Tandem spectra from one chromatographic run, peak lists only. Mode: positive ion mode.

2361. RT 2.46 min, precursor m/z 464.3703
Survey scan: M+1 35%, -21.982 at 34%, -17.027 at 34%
454.382 : 100; 85.030 : 25; 395.310 : 4; 436.334 : 3; 60.083 : 2.

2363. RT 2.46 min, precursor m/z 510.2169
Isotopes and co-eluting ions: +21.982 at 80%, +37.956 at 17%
313.277 : 100; 256.087 : 38; 502.375 : 36; 120.077 : 14; 274.110 : 14; 199.069 : 11; 238.083 : 11; 85.029 : 7; 130.050 : 7; 169.093 : 7; 177.102 : 7; 181.059 : 7; 237.130 : 7; 308.182 : 7; 312.305 : 7; 339.287 : 7; 447.296 : 7; 449.268 : 7.

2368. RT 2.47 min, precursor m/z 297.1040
281.047 : 100; 265.020 : 71; 248.986 : 24; 73.050 : 12; 149.025 : 12; 88.025 : 8; 157.046 : 8; 251.104 : 8; 288.292 : 8; 43.004 : 4; 56.053 : 4; 72.084 : 4; 82.071 : 4; 96.070 : 4; 113.045 : 4; 116.059 : 4; 128.046 : 4; 144.050 : 4.

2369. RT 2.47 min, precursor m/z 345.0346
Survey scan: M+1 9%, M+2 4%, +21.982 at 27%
97.031 : 100; 136.943 : 6; 69.036 : 2.

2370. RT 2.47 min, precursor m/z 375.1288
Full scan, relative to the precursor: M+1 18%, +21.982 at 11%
97.031 : 100; 243.088 : 16; 136.943 : 12; 375.125 : 7; 285.099 : 4; 69.036 : 3; 252.982 : 3; 357.117 : 3; 55.022 : 2; 61.034 : 2; 85.031 : 2; 104.969 : 2; 108.913 : 2; 138.953 : 2; 192.962 : 2; 198.061 : 2; 210.977 : 2.

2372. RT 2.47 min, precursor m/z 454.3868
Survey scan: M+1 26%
454.382 : 100; 85.031 : 74; 60.085 : 8; 395.310 : 5; 436.334 : 4; 144.104 : 3; 293.286 : 2; 311.216 : 2; 297.205 : 1.

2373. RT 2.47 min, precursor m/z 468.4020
454.382 : 100; 85.031 : 26; 314.278 : 15; 468.399 : 13; 436.332 : 4; 155.009 : 4; 395.315 : 4; 60.082 : 3; 313.277 : 2; 95.086 : 2.

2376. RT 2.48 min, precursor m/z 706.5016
184.070 : 100; 476.361 : 83; 706.511 : 53; 688.276 : 21; 533.246 : 14; 535.269 : 11; 197.036 : 8; 85.034 : 6; 109.101 : 6; 198.051 : 6; 417.302 : 6; 508.244 : 6; 510.274 : 6; 534.268 : 6; 537.241 : 6; 551.233 : 6; 67.059 : 3; 79.054 : 3.

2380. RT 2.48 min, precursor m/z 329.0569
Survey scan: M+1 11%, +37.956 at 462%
97.031 : 100; 98.984 : 34; 237.009 : 8; 170.155 : 5; 195.001 : 5; 69.041 : 4; 114.093 : 4; 198.148 : 4; 41.040 : 2; 57.036 : 2; 72.080 : 2; 80.972 : 2; 87.045 : 2; 104.972 : 2; 115.042 : 2; 120.966 : 2; 122.980 : 2; 138.976 : 2.

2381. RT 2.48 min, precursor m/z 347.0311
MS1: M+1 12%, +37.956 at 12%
97.028 : 100; 99.037 : 12; 138.940 : 7; 98.034 : 4; 115.040 : 4; 69.038 : 3; 104.971 : 3; 57.036 : 2; 136.943 : 2; 147.078 : 2; 329.040 : 2.

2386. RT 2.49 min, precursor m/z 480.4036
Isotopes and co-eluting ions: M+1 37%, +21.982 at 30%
480.397 : 100; 474.352 : 58; 85.031 : 46; 60.085 : 10; 83.088 : 4; 109.105 : 3; 144.107 : 3; 69.071 : 2; 95.088 : 2; 147.120 : 2; 241.140 : 2; 255.162 : 2; 67.057 : 1; 81.076 : 1; 93.073 : 1; 97.106 : 1; 111.125 : 1; 117.066 : 1.

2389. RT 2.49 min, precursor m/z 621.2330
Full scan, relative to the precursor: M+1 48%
621.226 : 100; 507.269 : 3; 577.247 : 1; 619.312 : 1.

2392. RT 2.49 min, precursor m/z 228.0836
101.117 : 100; 100.114 : 75; 55.056 : 13; 56.061 : 10; 83.088 : 10; 84.091 : 8; 127.034 : 8; 210.163 : 8; 72.049 : 5; 111.063 : 5; 79.057 : 3; 82.068 : 3; 95.055 : 3; 96.066 : 3; 97.080 : 3; 98.096 : 3; 102.006 : 3; 112.049 : 3.

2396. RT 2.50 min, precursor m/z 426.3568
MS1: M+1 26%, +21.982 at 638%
85.031 : 100; 426.356 : 74; 60.083 : 18; 367.274 : 7; 144.100 : 3; 269.176 : 2; 100.113 : 2.

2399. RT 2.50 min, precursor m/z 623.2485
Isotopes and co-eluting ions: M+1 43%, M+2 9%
440.368 : 100; 85.031 : 41; 184.076 : 14; 563.217 : 11; 259.193 : 8; 579.251 : 8.

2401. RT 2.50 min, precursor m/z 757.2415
757.232 : 100; 680.471 : 31; 184.076 : 11; 197.042 : 11; 561.211 : 9; 141.048 : 4; 631.192 : 4; 739.281 : 4; 565.233 : 2; 601.195 : 2; 602.195 : 2; 603.202 : 2; 604.176 : 2; 621.205 : 2; 644.558 : 2; 663.417 : 2; 697.263 : 2; 713.243 : 2.

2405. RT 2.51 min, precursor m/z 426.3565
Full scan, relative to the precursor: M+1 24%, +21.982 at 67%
85.031 : 100; 426.356 : 65; 60.084 : 11; 367.282 : 5; 144.107 : 2; 265.255 : 2.

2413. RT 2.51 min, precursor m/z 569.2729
569.267 : 100; 421.334 : 2; 509.250 : 1.

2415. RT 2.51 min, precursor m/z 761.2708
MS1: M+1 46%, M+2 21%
743.249 : 100; 588.221 : 31; 184.074 : 19; 563.224 : 10; 259.189 : 9; 590.247 : 7; 587.226 : 5; 650.326 : 5; 650.429 : 5; 185.078 : 4; 197.036 : 4; 199.051 : 4; 392.304 : 4; 432.080 : 4; 512.219 : 4; 544.261 : 4; 586.239 : 4; 589.234 : 4.

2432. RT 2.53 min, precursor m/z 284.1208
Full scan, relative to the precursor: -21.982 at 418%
136.068 : 100; 208.034 : 100; 284.125 : 100; 45.036 : 50; 60.084 : 50; 70.067 : 50; 89.056 : 50; 95.086 : 50; 108.041 : 50; 123.058 : 50; 124.092 : 50; 131.060 : 50; 133.056 : 50; 150.075 : 50; 151.079 : 50; 182.085 : 50; 183.080 : 50; 210.111 : 50.

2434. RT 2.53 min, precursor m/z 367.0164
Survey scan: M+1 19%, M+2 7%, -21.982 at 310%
367.016 : 100; 141.068 : 28; 223.148 : 21; 136.068 : 14; 156.077 : 14; 157.044 : 14; 209.169 : 14; 349.200 : 14; 81.072 : 7; 85.029 : 7; 100.075 : 7; 111.056 : 7; 120.093 : 7; 135.052 : 7; 147.080 : 7; 153.063 : 7; 180.141 : 7; 220.072 : 7.

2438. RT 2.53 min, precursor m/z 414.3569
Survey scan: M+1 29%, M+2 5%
85.031 : 100; 414.351 : 57; 60.082 : 11; 355.279 : 9; 144.102 : 4; 253.251 : 3.

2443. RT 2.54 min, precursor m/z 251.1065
59.053 : 100; 88.046 : 69; 144.077 : 69; 205.114 : 51; 223.982 : 51; 41.041 : 34; 43.024 : 34; 57.037 : 34; 84.051 : 34; 116.078 : 34; 138.064 : 34; 145.031 : 34; 170.089 : 34; 196.969 : 34; 56.054 : 17; 98.989 : 17; 128.046 : 17; 136.053 : 17.

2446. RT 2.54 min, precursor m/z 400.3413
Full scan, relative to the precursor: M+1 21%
85.031 : 100; 400.338 : 52; 341.263 : 10; 60.084 : 7; 95.088 : 2; 144.106 : 2.

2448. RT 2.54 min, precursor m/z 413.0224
168.953 : 100; 85.031 : 63; 86.033 : 11; 167.079 : 8; 60.086 : 4; 111.046 : 4; 129.057 : 4; 135.117 : 4; 144.097 : 4; 145.106 : 4; 210.151 : 4; 216.076 : 4; 227.141 : 4; 241.146 : 4; 251.066 : 4; 252.248 : 4; 255.124 : 4; 269.108 : 4.

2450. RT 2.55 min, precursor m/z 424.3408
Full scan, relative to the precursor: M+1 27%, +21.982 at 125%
85.031 : 100; 424.337 : 72; 60.084 : 15; 69.073 : 9; 414.354 : 7; 83.086 : 7; 97.106 : 5; 144.102 : 5; 95.089 : 4; 81.071 : 3; 111.120 : 3.

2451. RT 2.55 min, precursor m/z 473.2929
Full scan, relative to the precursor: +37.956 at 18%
424.334 : 100; 85.029 : 55; 227.179 : 31; 247.127 : 21; 199.184 : 21; 148.061 : 9; 72.084 : 7; 213.163 : 7; 60.085 : 6; 83.087 : 6; 86.100 : 6; 263.234 : 6; 456.358 : 6; 69.070 : 4; 123.116 : 4; 137.132 : 4; 144.104 : 4; 163.151 : 4.

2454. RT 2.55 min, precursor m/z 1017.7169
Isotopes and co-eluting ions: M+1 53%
387.246 : 100; 103.048 : 25; 185.133 : 25; 334.120 : 25; 528.151 : 25; 928.408 : 25; 1014.594 : 25; 107.086 : 21; 117.069 : 21; 119.086 : 21; 125.062 : 21; 137.137 : 21; 303.165 : 21; 328.195 : 21; 353.050 : 21; 727.083 : 21; 735.459 : 21; 741.668 : 21.

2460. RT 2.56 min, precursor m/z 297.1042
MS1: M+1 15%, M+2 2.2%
297.106 : 100; 253.079 : 44; 279.093 : 39; 281.052 : 36; 265.018 : 30; 176.068 : 26; 128.034 : 11; 248.993 : 11; 147.052 : 9; 157.046 : 9; 73.049 : 7; 192.059 : 7; 235.071 : 7; 251.109 : 7; 140.074 : 4; 149.025 : 4; 150.029 : 4; 152.074 : 4.

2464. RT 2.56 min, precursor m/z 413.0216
168.957 : 100; 85.031 : 44; 86.035 : 9; 167.077 : 7; 184.076 : 4; 269.112 : 4; 325.239 : 4; 354.268 : 4; 384.318 : 4; 60.084 : 2; 83.087 : 2; 114.093 : 2; 127.031 : 2; 146.032 : 2; 153.094 : 2; 170.118 : 2; 173.032 : 2; 210.153 : 2.

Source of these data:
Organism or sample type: Haliotis discus hannai
Mass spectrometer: ABI Sciex 5600 TripleTOF
This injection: acclimation: 30 °C for 62 days; material: hepatopancreas; method: positive ion mode, HILIC; treatment: 31 °C acute heat for 3 hours; chromatography: HILIC; Acquity UPLC BEH Amide (100 x 2.1mm, 1.7µm); heat exposure: group H exposure to 31°C for 3hours
Data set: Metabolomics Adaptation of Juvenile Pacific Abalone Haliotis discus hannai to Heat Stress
